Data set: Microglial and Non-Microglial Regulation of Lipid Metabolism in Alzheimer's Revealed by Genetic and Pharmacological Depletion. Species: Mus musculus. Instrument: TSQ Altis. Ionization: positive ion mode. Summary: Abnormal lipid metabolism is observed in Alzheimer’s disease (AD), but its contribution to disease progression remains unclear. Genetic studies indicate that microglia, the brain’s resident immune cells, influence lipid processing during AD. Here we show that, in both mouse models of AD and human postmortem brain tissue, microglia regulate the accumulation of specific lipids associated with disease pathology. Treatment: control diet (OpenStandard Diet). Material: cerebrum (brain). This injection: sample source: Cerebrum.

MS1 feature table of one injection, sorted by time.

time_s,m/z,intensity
37,938.0,2.0e5
37,651.8,2.0e5
37,928.9,1.8e5
37,643.8,1.7e5
37,553.5,1.6e5
38,988.4,2.1e5
38,590.7,1.9e5
38,593.0,1.8e5
38,585.0,1.8e5
38,522.9,1.5e5
38,584.1,1.5e5
38,576.1,1.4e5
39,936.1,2.1e5
39,558.4,1.7e5
39,620.2,1.6e5
39,597.8,1.6e5
40,684.6,2.1e5
40,637.0,2.0e5
40,927.0,1.9e5
40,952.2,1.7e5
40,628.8,1.6e5
40,596.4,1.6e5
40,609.0,1.5e5
41,909.3,2.1e5
41,997.1,1.8e5
41,636.3,1.8e5
41,644.6,1.8e5
41,605.0,1.8e5
41,506.4,1.5e5
41,554.4,1.4e5
42,611.6,1.7e5
42,566.9,1.6e5
42,660.8,1.3e5
43,907.3,2.1e5
43,966.1,2.1e5
43,626.6,1.9e5
43,581.2,1.8e5
43,582.3,1.6e5
43,558.0,1.4e5
43,619.9,1.2e5
44,993.8,2.2e5
44,647.1,2.0e5
44,981.9,2.0e5
44,889.0,2.0e5
44,663.8,1.7e5
44,546.6,1.7e5
44,596.9,1.6e5
45,634.6,1.9e5
45,542.9,1.8e5
45,617.8,1.8e5
45,614.4,1.8e5
45,641.6,1.7e5
45,643.4,1.4e5
45,510.2,1.2e5
45,534.5,1.2e5
46,917.9,2.1e5
46,588.2,1.8e5
46,611.9,1.5e5
46,584.8,1.4e5
46,591.8,1.2e5
47,974.3,2.1e5
47,978.2,1.9e5
47,961.1,1.8e5
47,538.7,1.3e5
48,976.2,1.9e5
48,523.3,1.4e5
48,609.9,1.4e5
49,603.5,2.1e5
49,595.1,2.1e5
49,715.0,2.0e5
49,998.4,2.0e5
49,908.7,2.0e5
49,624.8,1.4e5
49,514.4,1.2e5
49,554.8,1.1e5
50,973.0,2.2e5
50,575.9,2.1e5
50,953.4,2.0e5
50,558.6,2.0e5
50,906.0,2.0e5
50,624.1,1.9e5
50,721.0,1.9e5
50,620.7,1.8e5
50,658.1,1.7e5
50,568.1,1.4e5
50,552.1,1.4e5
50,544.4,1.4e5
50,643.0,1.3e5
51,954.3,2.0e5
51,628.5,2.0e5
51,685.5,1.9e5
51,955.7,1.9e5
51,560.9,1.8e5
51,612.9,1.7e5
51,642.0,1.6e5
51,678.8,1.5e5
51,625.9,1.4e5
52,965.2,2.1e5
52,630.5,1.8e5
52,559.6,1.6e5
